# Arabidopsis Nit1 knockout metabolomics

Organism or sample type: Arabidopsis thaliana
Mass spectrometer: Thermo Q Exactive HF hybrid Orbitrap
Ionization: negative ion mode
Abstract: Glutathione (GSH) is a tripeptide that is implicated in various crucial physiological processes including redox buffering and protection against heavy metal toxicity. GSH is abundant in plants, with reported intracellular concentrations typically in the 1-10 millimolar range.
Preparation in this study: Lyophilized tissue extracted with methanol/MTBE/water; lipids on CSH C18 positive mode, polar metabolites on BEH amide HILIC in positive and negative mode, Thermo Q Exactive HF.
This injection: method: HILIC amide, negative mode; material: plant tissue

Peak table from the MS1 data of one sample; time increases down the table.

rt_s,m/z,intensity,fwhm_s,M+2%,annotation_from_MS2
513,209.0663,9.7e6,8,2,C7H13O7-
513,191.0191,5.8e6,5,1,C6H7O7-
513,147.0289,5.0e6,7,-,C5H7O5-
513,191.0555,4.4e6,3,-,C7H11O6-
515,61.9870,2.4e7,5,-,
517,131.0451,1.7e8,3,1,
517,113.0345,2.0e7,3,-,
517,114.0185,8.6e6,3,-,C4H4NO3-
517,132.0485,7.3e6,3,-,
517,61.9870,2.2e7,3,-,
518,133.0131,1.7e8,7,-,C4H5O5-
518,187.0718,4.2e6,3,-,Aceglutamide; C7H12N2O4 [M-H]-
518,147.0289,4.0e6,5,-,C5H7O5-
520,149.0636,1.3e7,3,-,
521,146.0448,7.5e8,4,1,C5H9NO4 [M-H]-
521,128.0342,4.2e7,5,-,
521,102.0548,3.1e7,5,-,
521,315.0813,6.7e6,4,-,
521,180.9805,4.3e6,4,-,C4H5O6S-
523,225.0613,4.4e7,3,2,C7H13O8-
523,174.0876,1.9e7,3,-,
523,179.0554,1.1e7,3,-,
523,131.0815,9.7e6,3,-,
523,195.0504,7.1e6,9,-,C6H12O7 [M-H]-
523,349.1843,5.9e6,2,-,
523,262.0570,1.4e7,4,1,C9H12NO8-
523,237.0615,8.4e6,3,2,C8H13O8-
523,177.0397,5.6e6,5,-,
524,337.0779,5.5e6,3,-,ascorbyl glucoside; C12H18O11 [M-H]-
524,214.0482,1.2e7,3,1,C5H13NO6P-
527,61.9870,6.2e6,3,-,
530,61.9870,1.7e7,2,1,
530,61.9870,1.6e7,3,1,
530,387.1148,6.0e6,2,4,
530,124.9829,5.2e6,3,-,
531,61.9870,1.5e7,2,-,
531,404.1048,1.4e7,3,3,
532,61.9870,9.3e6,6,-,
539,306.0767,6.0e7,3,4,
539,133.0131,5.5e7,35,1,C4H5O5-
542,61.9870,5.8e6,4,-,
543,242.0782,2.4e7,3,1,
547,61.9870,6.0e6,6,-,
548,237.0615,1.3e7,5,-,
549,135.0479,2.2e7,4,2,
549,132.0291,2.3e8,4,1,C4H6NO4-
549,195.0504,3.2e7,11,1,C6H12O7 [M-H]-
549,88.0392,1.3e7,4,-,
549,133.0324,1.0e7,4,2,
549,191.0191,6.8e6,11,-,Citric acid; C6H8O7 [M-H]-
549,115.0025,5.7e6,10,1,
549,287.0499,4.2e6,4,1,
553,135.0288,4.9e6,8,-,
553,61.9870,5.6e6,3,-,
555,165.0396,9.5e6,38,-,C5H9O6-
555,61.9870,6.0e6,3,-,
558,154.0613,6.4e6,3,1,histidine; C6H9N3O2 [M-H]-
560,228.0640,4.8e6,15,-,
560,61.9870,5.1e6,5,-,
561,404.1048,1.5e7,3,3,
561,387.1148,1.2e7,2,4,
561,341.1091,7.7e6,2,3,
564,173.1036,1.9e7,2,14,C6H14N4O2 [M-H]-
564,61.9870,6.4e6,4,-,
571,259.0226,4.2e6,3,2,
572,61.9870,6.6e6,3,-,
573,61.9870,6.9e6,2,-,
574,61.9870,8.4e6,2,-,
576,61.9870,8.2e6,3,-,
577,146.9650,6.1e6,14,-,
579,61.9870,9.1e6,5,-,
584,61.9870,9.4e6,6,-,
586,355.0885,4.8e6,3,3,C12H19O12-
588,61.9870,1.6e7,3,-,
588,192.9582,7.4e6,1,-,
588,306.9394,5.1e6,1,27,
589,114.9875,2.9e7,3,15,
590,130.9825,2.3e7,7,12,
590,158.9776,3.3e8,9,14,
590,272.9591,2.1e8,6,26,
590,386.9396,3.0e7,6,-,
590,175.9679,1.8e7,11,-,
590,387.9408,1.3e7,6,-,
590,388.9368,1.2e7,6,16,
590,500.9203,7.5e6,6,-,
590,333.0595,6.3e6,2,-,
590,501.9215,4.4e6,6,-,
590,502.9185,4.3e6,6,27,
590,244.9640,4.1e6,6,32,
592,116.9851,4.1e6,6,-,
594,289.9493,4.5e7,11,27,
598,61.9870,1.6e7,3,-,
600,61.9870,1.5e7,3,-,
601,192.9583,2.7e7,7,14,
601,306.9394,1.3e7,9,27,
602,61.9870,1.2e7,3,-,
603,61.9870,1.1e7,2,-,
605,209.9486,4.7e7,6,14,
606,146.9650,5.3e6,6,-,
606,61.9870,1.0e7,4,-,
609,288.9367,6.4e6,7,2,
609,96.9589,1.1e7,2,-,
610,174.9552,4.5e8,10,1,
610,304.9141,2.3e8,6,2,
610,434.8721,6.8e7,6,2,
610,564.8305,1.9e7,6,6,
610,321.9043,1.5e7,9,2,
610,191.9456,1.3e7,9,-,
610,308.9070,1.1e7,6,-,
610,178.9482,9.9e6,10,-,
610,438.8650,4.2e6,6,-,
611,146.9602,1.9e7,10,-,
611,61.9870,3.9e6,3,-,
612,96.9589,2.2e7,2,-,
612,226.9178,1.2e7,3,6,
612,310.8706,9.1e6,4,6,
612,180.9118,5.4e6,3,-,
612,440.8286,4.3e6,4,-,
613,61.9870,5.5e6,7,-,
620,61.9870,9.9e6,4,-,
622,61.9870,6.9e6,3,-,
624,61.9870,9.2e6,2,-,
628,61.9871,7.8e6,2,-,
629,208.9360,4.2e6,18,2,
633,146.9649,1.4e7,21,1,
633,61.9870,8.6e6,7,-,
637,225.9263,8.5e6,31,-,
637,61.9870,8.2e6,4,-,
639,61.9871,7.9e6,1,-,
641,61.9870,8.2e6,6,-,
644,61.9870,8.2e6,2,-,
647,61.9870,7.5e6,2,-,
648,61.9870,8.3e6,4,-,
653,61.9870,8.6e6,4,-,
653,61.9870,8.4e6,2,-,
655,61.9870,8.2e6,2,-,
656,61.9870,8.5e6,4,-,
661,61.9870,8.8e6,7,-,
662,61.9871,7.9e6,2,-,
664,61.9870,8.5e6,2,-,
668,61.9870,9.2e6,8,-,
672,61.9870,8.7e6,2,-,
673,61.9871,8.6e6,2,-,
677,61.9870,9.1e6,4,-,
678,61.9870,8.5e6,2,-,
679,61.9870,9.5e6,4,-,
682,61.9870,8.8e6,2,-,
683,61.9870,8.5e6,2,-,
684,61.9870,8.9e6,1,-,
685,61.9870,9.2e6,4,-,
686,61.9870,8.6e6,2,-,
688,61.9871,8.7e6,2,-,
691,61.9870,9.2e6,2,-,
692,61.9870,9.1e6,7,-,
693,61.9870,8.4e6,2,-,
696,61.9870,9.2e6,2,-,
699,61.9870,9.3e6,3,-,
700,61.9870,9.5e6,3,-,
702,61.9870,9.3e6,2,-,
703,241.8988,2.0e7,90,-,
703,61.9870,9.7e6,2,-,
705,61.9870,9.5e6,2,-,
709,61.9870,1.0e7,3,-,
710,61.9870,1.0e7,3,-,
711,61.9870,1.0e7,2,-,
713,61.9870,1.0e7,2,-,
716,146.9649,5.3e6,5,-,
717,61.9870,1.1e7,3,-,
720,214.8796,1.2e7,115,-,
720,146.9650,6.0e6,6,-,
722,61.9870,1.0e7,2,-,
723,61.9870,1.0e7,2,-,
724,61.9871,1.1e7,2,-,
726,61.9870,1.1e7,3,-,
727,61.9870,1.1e7,2,-,
728,146.9650,6.8e6,6,-,
728,61.9870,1.1e7,3,-,
733,61.9870,1.2e7,6,-,
735,61.9871,1.1e7,2,-,
736,61.9870,1.2e7,3,-,
739,146.9650,8.6e6,12,-,
741,61.9870,1.2e7,3,-,
743,61.9870,1.2e7,8,-,
747,61.9870,1.2e7,3,-,
749,61.9870,1.2e7,2,-,
752,61.9870,1.2e7,6,-,
752,146.9649,1.0e7,8,-,
756,61.9870,1.2e7,3,-,
759,61.9870,1.3e7,6,-,
759,146.9649,1.1e7,3,-,
761,146.9649,1.1e7,3,-,
765,61.9870,1.2e7,2,-,
766,61.9870,1.2e7,2,-,
766,61.9871,1.3e7,2,-,
767,61.9870,1.3e7,2,-,
769,61.9870,1.2e7,2,-,
771,61.9870,1.2e7,2,-,
773,61.9870,1.3e7,5,-,
774,61.9870,1.3e7,2,-,
775,61.9870,1.2e7,2,-,
